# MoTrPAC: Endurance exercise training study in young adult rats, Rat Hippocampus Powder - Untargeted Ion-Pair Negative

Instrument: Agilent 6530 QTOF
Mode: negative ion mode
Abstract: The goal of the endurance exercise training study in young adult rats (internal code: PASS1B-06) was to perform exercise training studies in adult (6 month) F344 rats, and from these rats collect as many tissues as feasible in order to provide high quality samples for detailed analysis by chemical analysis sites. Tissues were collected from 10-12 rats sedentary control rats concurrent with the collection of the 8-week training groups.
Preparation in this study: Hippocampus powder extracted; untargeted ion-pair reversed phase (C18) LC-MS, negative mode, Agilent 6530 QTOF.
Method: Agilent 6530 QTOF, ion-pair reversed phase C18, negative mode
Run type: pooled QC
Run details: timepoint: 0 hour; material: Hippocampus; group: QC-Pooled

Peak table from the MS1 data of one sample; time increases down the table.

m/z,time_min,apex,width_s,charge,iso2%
589.979,12.36,1.2e3,35,-,-
565.837,12.37,1.5e3,74,-,-
414.261,12.46,2.7e3,7,1,-
748.150,12.47,1.3e3,7,-,-
833.132,12.49,1.5e3,8,-,-
395.882,12.51,1.7e3,24,-,-
735.792,12.56,1.7e3,95,-,-
294.982,12.56,1.2e3,8,-,-
879.389,12.59,1.3e3,5,-,-
593.021,12.59,1.2e3,11,-,-
512.267,12.61,1.3e3,8,-,-
484.376,12.66,1.4e3,8,-,-
609.024,12.71,1.2e3,8,-,-
650.815,12.74,1.4e3,69,-,-
1075.701,12.76,1.4e3,67,-,-
677.038,12.76,1.3e3,10,-,-
599.020,12.79,1.3e3,5,-,-
555.028,12.79,1.2e3,6,-,-
387.026,12.79,1.2e3,33,-,-
665.029,12.79,1.2e3,8,-,-
316.920,12.81,1.6e3,17,-,-
675.023,12.81,1.4e3,7,-,-
677.023,12.81,1.2e3,16,-,-
511.014,12.81,1.2e3,10,-,-
100.934,12.81,1.1e3,29,-,-
627.028,12.82,2.2e3,11,-,-
905.747,12.82,1.9e3,45,-,-
474.234,12.82,1.4e3,9,-,-
733.034,12.82,1.4e3,17,-,-
489.022,12.82,1.3e3,9,-,-
615.035,12.82,1.3e3,11,-,-
509.026,12.82,1.2e3,21,-,-
112.986,12.84,1.9e3,13,-,-
623.031,12.84,1.7e3,13,-,-
431.288,12.84,1.4e3,11,-,-
609.036,12.87,2.0e3,12,-,-
559.033,12.87,1.7e3,13,-,-
595.028,12.87,1.7e3,15,-,-
579.026,12.87,1.4e3,20,-,-
655.040,12.87,1.4e3,15,-,-
605.033,12.87,1.3e3,28,-,-
727.028,12.87,1.3e3,9,-,-
591.030,12.87,1.3e3,19,-,-
645.028,12.89,1.9e3,29,1,-
703.036,12.89,1.5e3,12,1,-
657.029,12.89,1.4e3,7,-,-
643.028,12.91,1.8e3,16,-,-
469.027,12.91,1.6e3,37,-,-
589.031,12.91,1.5e3,23,-,-
699.028,12.91,1.5e3,10,-,-
529.030,12.91,1.5e3,9,-,-
472.002,12.91,1.4e3,11,-,-
751.045,12.91,1.3e3,12,-,-
713.029,12.91,1.3e3,10,1,-
549.021,12.91,1.3e3,7,-,-
761.037,12.91,1.2e3,19,-,-
513.027,12.91,1.2e3,18,-,-
701.030,12.92,1.4e3,7,-,-
505.011,12.92,1.4e3,12,-,-
143.990,12.92,1.3e3,10,-,-
767.050,12.92,1.3e3,9,-,-
543.037,12.92,1.3e3,18,-,-
565.029,12.92,1.1e3,13,-,-
310.904,12.92,1.1e3,19,-,-
695.026,12.94,2.1e3,10,-,-
401.338,12.94,2.1e3,5,-,-
573.027,12.94,1.4e3,17,-,-
727.043,12.94,1.4e3,6,-,-
745.028,12.94,1.3e3,5,-,-
527.027,12.94,1.2e3,16,-,-
687.032,12.96,1.9e3,5,-,-
747.040,12.96,1.8e3,19,-,-
635.037,12.96,1.4e3,28,-,-
679.035,12.97,1.7e3,20,-,-
697.028,12.97,1.5e3,6,-,-
641.034,12.97,1.4e3,15,-,-
555.351,12.97,1.4e3,7,-,-
621.032,12.97,1.4e3,15,-,-
558.327,12.99,3.0e3,7,1,-
613.034,12.99,1.6e3,18,-,-
629.039,12.99,1.5e3,10,-,-
523.020,12.99,1.4e3,8,-,-
625.028,12.99,1.3e3,26,-,-
849.049,12.99,1.2e3,7,-,-
733.028,13.01,1.6e3,10,-,-
585.037,13.01,1.4e3,10,-,-
699.044,13.02,1.9e3,5,-,-
607.027,13.02,1.5e3,13,-,-
537.029,13.02,1.2e3,9,-,-
775.047,13.02,1.2e3,7,-,-
813.037,13.04,1.5e3,7,-,-
617.030,13.04,1.4e3,8,-,-
799.035,13.04,1.4e3,10,-,-
677.033,13.06,1.9e3,14,-,-
551.031,13.07,1.6e3,26,-,-
765.051,13.07,1.5e3,8,-,-
565.034,13.07,1.3e3,4,-,-
674.034,13.07,1.2e3,8,-,-
796.049,13.07,1.2e3,8,-,-
401.338,13.09,1.9e3,9,-,-
741.046,13.09,1.8e3,6,-,-
639.038,13.09,1.8e3,26,-,-
683.047,13.09,1.5e3,15,-,-
688.047,13.09,1.2e3,6,-,-
855.044,13.09,1.2e3,12,-,-
805.035,13.11,1.9e3,19,-,-
699.036,13.11,1.9e3,10,-,-
385.271,13.11,1.3e3,7,-,-
251.096,13.11,1.2e3,5,-,-
663.033,13.12,2.1e3,33,1,-
647.041,13.12,1.9e3,19,-,-
705.045,13.12,1.7e3,9,-,-
579.032,13.12,1.6e3,11,-,-
637.038,13.12,1.4e3,8,-,-
613.025,13.14,2.4e3,27,-,-
599.032,13.14,1.8e3,30,-,-
703.032,13.14,1.8e3,7,-,-
861.044,13.14,1.6e3,10,-,-
605.038,13.14,1.5e3,10,-,-
603.035,13.14,1.4e3,20,-,-
612.029,13.14,1.4e3,9,-,-
563.022,13.14,1.3e3,9,-,-
891.048,13.14,1.3e3,18,-,-
1160.678,13.14,1.3e3,32,-,-
931.038,13.14,1.2e3,15,-,-
356.171,13.16,4.2e3,8,-,-
293.176,13.16,3.7e3,6,-,-
378.154,13.16,3.1e3,6,-,-
627.034,13.16,2.1e3,19,-,-
619.025,13.16,2.0e3,14,-,-
375.180,13.16,1.8e3,7,-,-
863.049,13.16,1.6e3,15,-,-
953.043,13.16,1.6e3,25,-,-
820.770,13.16,1.5e3,50,-,-
531.027,13.16,1.3e3,16,-,-
558.328,13.16,1.3e3,4,-,-
875.059,13.16,1.3e3,11,-,-
610.035,13.16,1.2e3,12,-,-
759.038,13.17,2.2e3,18,-,-
685.049,13.17,1.8e3,7,-,-
693.043,13.17,1.7e3,7,-,-
871.041,13.17,1.5e3,4,-,-
567.023,13.17,1.4e3,9,-,-
505.007,13.17,1.3e3,34,-,-
629.031,13.19,2.0e3,9,-,-
619.035,13.19,1.9e3,31,-,-
733.039,13.19,1.9e3,10,1,-
715.045,13.19,1.8e3,16,-,-
795.040,13.19,1.7e3,17,-,-
738.046,13.19,1.4e3,15,-,-
818.049,13.19,1.4e3,9,-,-
571.026,13.19,1.3e3,7,-,-
705.036,13.21,1.9e3,17,-,-
990.725,13.21,1.8e3,68,-,-
519.023,13.21,1.4e3,21,-,-
499.019,13.21,1.4e3,12,-,-
535.018,13.21,1.3e3,21,-,-
885.040,13.21,1.2e3,14,-,-
541.027,13.21,1.2e3,7,-,-
895.051,13.24,1.6e3,18,-,-
724.042,13.24,1.3e3,12,-,-
537.016,13.24,1.2e3,24,-,-
776.045,13.24,1.2e3,6,-,-
671.041,13.26,2.2e3,31,-,-
641.040,13.26,1.8e3,6,-,-
688.037,13.26,1.4e3,7,-,-
634.031,13.26,1.4e3,44,-,-
768.054,13.26,1.3e3,6,-,-
623.037,13.27,2.2e3,20,-,-
649.034,13.27,2.2e3,10,-,-
699.049,13.27,1.9e3,5,-,-
763.034,13.27,1.9e3,12,-,-
811.053,13.27,1.9e3,7,-,-
614.027,13.27,1.4e3,40,-,-
472.006,13.27,1.3e3,30,-,-
794.038,13.27,1.2e3,9,-,-
760.049,13.27,1.2e3,20,-,-
847.039,13.29,1.9e3,28,-,-
609.034,13.29,1.7e3,24,-,-
855.061,13.29,1.7e3,9,-,-
843.057,13.29,1.6e3,8,-,-
547.025,13.29,1.5e3,26,-,-
709.036,13.31,3.6e3,49,-,-
707.039,13.31,2.5e3,20,-,-
721.040,13.31,2.5e3,27,-,-
611.035,13.31,2.4e3,31,-,-
893.056,13.31,1.8e3,40,-,-
919.054,13.31,1.7e3,39,-,-
489.018,13.31,1.5e3,14,-,-
585.020,13.31,1.3e3,20,-,-
571.035,13.31,1.3e3,14,-,-
649.025,13.32,2.0e3,18,-,-
567.017,13.32,1.8e3,26,-,-
907.045,13.32,1.3e3,19,-,-
820.040,13.32,1.2e3,11,-,-
731.042,13.34,2.3e3,28,-,-
583.026,13.34,1.9e3,25,-,-
933.045,13.34,1.5e3,28,-,-
563.028,13.34,1.4e3,13,-,-
714.032,13.34,1.4e3,11,-,-
